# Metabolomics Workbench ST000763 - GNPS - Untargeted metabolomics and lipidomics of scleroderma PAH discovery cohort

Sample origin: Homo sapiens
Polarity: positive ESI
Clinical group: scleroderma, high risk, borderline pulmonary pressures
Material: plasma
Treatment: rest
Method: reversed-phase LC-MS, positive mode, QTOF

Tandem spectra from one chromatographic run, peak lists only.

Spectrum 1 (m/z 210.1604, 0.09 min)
54.040;4 59.050;10 84.080;3 85.037;8 87.040;7 105.069;4 109.036;28 117.087;9 125.070;4 125.084;3
126.060;100 150.061;3 150.097;6 151.037;13 151.081;12 151.117;9 152.041;5 168.032;4 168.074;8 168.106;96
168.137;10 175.088;11 182.155;6 192.097;7 192.110;4 193.136;37

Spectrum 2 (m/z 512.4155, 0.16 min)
89.061;6 133.086;10 177.112;6 221.135;2 239.151;2 327.199;43 495.249;3 495.385;9 512.414;100

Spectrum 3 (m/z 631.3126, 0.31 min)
111.039;9 155.063;53 173.073;57 199.088;5 208.092;8 217.097;100 261.121;12 309.119;4 316.138;12 327.128;10
345.139;23 371.155;6 389.165;35 424.184;11 433.188;81 477.212;26 505.721;4 527.736;12 532.227;4 539.245;6
549.746;12 558.753;11 561.229;15 587.244;5 604.760;5 605.255;25 613.768;18 622.773;23

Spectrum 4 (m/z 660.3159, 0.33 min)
111.045;5 155.069;29 173.080;23 199.097;4 208.101;8 217.106;37 218.108;4 231.083;4 261.133;10 316.151;6
327.146;3 345.154;6 389.179;16 390.187;4 424.201;5 433.208;30 434.205;5 477.234;14 497.213;3 605.277;6
619.270;3 625.264;5 642.797;4 643.284;18 649.308;16 650.309;5 651.795;6 660.325;100

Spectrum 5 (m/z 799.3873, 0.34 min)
111.044;2 155.070;20 173.081;12 208.100;3 217.106;26 218.109;3 261.133;8 316.150;3 345.154;2 389.179;14
390.181;3 401.179;3 424.200;3 433.206;36 434.211;8 477.233;12 478.234;3 561.252;2 605.279;7 649.305;18
650.307;6 693.334;11 694.338;4 764.335;7 782.337;8 790.864;11 793.709;4 799.376;100

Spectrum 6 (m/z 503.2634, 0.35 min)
111.044;9 155.070;58 173.080;47 175.033;7 199.096;7 208.100;6 217.107;88 218.103;4 261.133;22 268.992;6
316.148;7 323.167;4 339.050;4 345.146;6 389.179;17 421.052;5 421.223;3 424.201;6 433.209;74 434.208;5
463.735;6 467.137;5 477.234;32 478.238;6 485.748;4 486.232;13 494.751;44 503.259;100

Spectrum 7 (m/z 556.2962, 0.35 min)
155.069;18 173.081;12 217.107;37 261.132;16 305.155;3 323.169;13 389.181;8 433.206;80 477.230;16 521.252;11
539.268;65 556.292;100

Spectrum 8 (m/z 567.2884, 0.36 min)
111.044;11 155.069;52 173.080;54 199.097;12 208.099;10 217.107;100 260.927;10 261.136;20 262.928;10 271.155;6
316.150;16 345.154;12 389.183;35 419.221;8 424.200;15 433.205;76 451.222;7 463.734;7 477.234;35 484.900;7
485.030;9 494.753;10 527.754;6 532.246;16 539.272;8 549.770;24 550.249;6 558.772;32

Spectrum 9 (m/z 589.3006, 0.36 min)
96.922;16 120.965;14 155.071;36 173.082;32 186.996;14 202.969;23 217.106;45 260.927;100 261.135;18 269.000;27
284.970;60 316.149;12 366.976;15 389.185;36 424.933;79 425.054;11 433.208;57 448.974;36 477.227;16 490.964;17
506.932;73 519.245;15 543.241;10 549.770;18 554.286;11 571.789;19 580.787;10 587.316;12

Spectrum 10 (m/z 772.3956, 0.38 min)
155.070;4 173.083;2 217.105;8 261.132;4 316.926;2 323.164;3 345.154;1 389.181;4 433.208;27 477.227;8
477.247;2 539.249;2 605.280;3 649.301;34 671.263;4 672.273;1 672.301;5 674.282;2 674.306;3 674.343;2
690.260;8 693.330;7 693.362;2 737.353;2 737.379;2 755.364;19 763.861;2 772.394;100

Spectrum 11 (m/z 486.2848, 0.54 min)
83.084;1 88.113;1 89.061;1 99.091;1 100.114;18 105.071;2 119.087;1 121.066;1 133.084;2 231.191;1
267.125;2 327.200;1 371.222;2 371.241;1 387.181;7 391.321;1 399.241;1 405.347;1 409.337;1 426.130;2
433.330;3 441.208;2 451.336;1 451.348;3 469.224;2 469.309;1 469.344;9 486.282;100

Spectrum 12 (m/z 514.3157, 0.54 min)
55.058;1 83.087;2 100.113;18 119.086;8 135.080;2 281.138;2 295.116;1 415.211;14 454.162;1 512.675;1
514.315;100

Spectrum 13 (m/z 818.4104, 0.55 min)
119.087;11 135.081;3 281.139;6 387.181;27 404.208;15 415.212;100 432.239;45 818.409;22

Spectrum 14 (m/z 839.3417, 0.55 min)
425.136;27 453.167;100 839.339;14

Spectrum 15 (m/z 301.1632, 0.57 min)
55.021;7 113.060;61 135.045;5 135.077;8 147.017;5 165.032;10 173.137;6 180.978;100 181.086;5 188.999;19
197.069;7 214.156;12 227.077;5 240.993;7 241.038;18 241.096;12 242.113;6 244.996;16 255.112;17 256.116;11
265.211;5 266.218;12 283.101;10 283.176;6 283.223;7 284.109;13 284.184;12 284.301;6

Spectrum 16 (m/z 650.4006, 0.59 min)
119.085;6 219.174;59 235.180;4 236.137;2 236.182;3 281.137;2 415.211;26 432.236;7 437.194;7 650.404;100

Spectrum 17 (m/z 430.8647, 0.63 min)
98.983;16 105.069;4 119.086;10 129.061;5 133.064;100 135.075;11 151.063;4 208.947;5 208.956;31 210.946;5
279.119;34 280.124;10 281.129;8 297.130;95 299.233;4 311.187;4 318.929;22 320.913;22 377.301;7 395.296;31
413.308;29 414.186;5 414.205;33 415.212;30 430.861;7

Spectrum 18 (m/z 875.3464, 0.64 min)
119.085;3 415.212;12 416.216;11 432.238;1 433.241;2 437.193;2 443.204;4 444.213;3 460.269;40 461.272;47
569.236;1 875.359;100

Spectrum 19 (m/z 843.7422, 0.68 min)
119.085;4 225.184;31 393.282;18 411.222;19 415.211;100 416.212;74 416.227;32 428.269;5 428.290;14 429.130;10
429.251;29 429.280;19 429.306;26 429.338;51 432.220;34 432.245;88 433.215;10 433.248;42 437.185;57 453.170;95
746.530;13 826.511;32

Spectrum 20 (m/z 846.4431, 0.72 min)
119.086;11 135.081;4 281.138;9 415.210;100 432.237;34 846.440;14

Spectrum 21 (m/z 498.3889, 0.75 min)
89.062;4 119.085;4 133.086;7 177.110;6 195.124;5 231.172;4 249.183;10 277.216;4 283.174;37 329.250;3
345.240;4 364.135;5 372.973;8 375.316;5 403.314;4 415.213;3 437.193;14 438.197;100 438.894;4 445.315;3
445.335;9 463.345;35 481.361;42

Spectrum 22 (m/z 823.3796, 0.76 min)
409.173;21 437.193;100 823.377;41

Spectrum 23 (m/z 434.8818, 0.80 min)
80.976;1 98.985;32 119.085;3 120.089;3 135.079;1 136.084;1 208.951;10 210.950;28 212.948;10 283.144;2
320.918;10 322.916;33 324.913;12 417.218;7 418.220;9 434.882;100

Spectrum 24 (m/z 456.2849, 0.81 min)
59.062;5 88.113;40 119.085;1 210.946;1 212.945;2 324.913;2 326.910;1 385.308;4 403.319;6 421.330;7
438.876;9 439.237;2 439.334;8 456.278;100

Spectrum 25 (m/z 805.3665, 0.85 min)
391.179;17 421.216;3 437.193;100 805.368;37

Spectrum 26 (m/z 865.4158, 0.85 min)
437.193;39 451.207;100 453.164;7 865.414;33

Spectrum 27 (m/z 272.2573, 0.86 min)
56.052;1 57.073;1 70.067;1 100.077;36 254.248;15 272.260;100

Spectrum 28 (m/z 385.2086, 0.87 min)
133.064;100 171.117;4 251.128;53 325.168;4 339.186;4 367.186;3 368.165;3 385.203;11

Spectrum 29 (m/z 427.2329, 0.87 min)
59.062;19 59.072;3 88.118;2 89.061;2 101.106;3 119.088;10 119.101;2 133.064;4 133.086;2 141.053;3
159.077;3 177.114;1 284.175;5 304.297;5 344.987;4 363.306;2 373.320;2 392.280;7 409.326;17 410.316;17
427.232;100

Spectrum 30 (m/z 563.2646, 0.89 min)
59.063;11 120.084;1 195.034;2 273.268;1 290.267;1 291.278;1 438.180;1 441.199;1 459.150;1 459.177;10
459.207;1 483.402;2 503.281;3 503.308;6 522.183;2 546.196;4 561.602;1 563.268;100
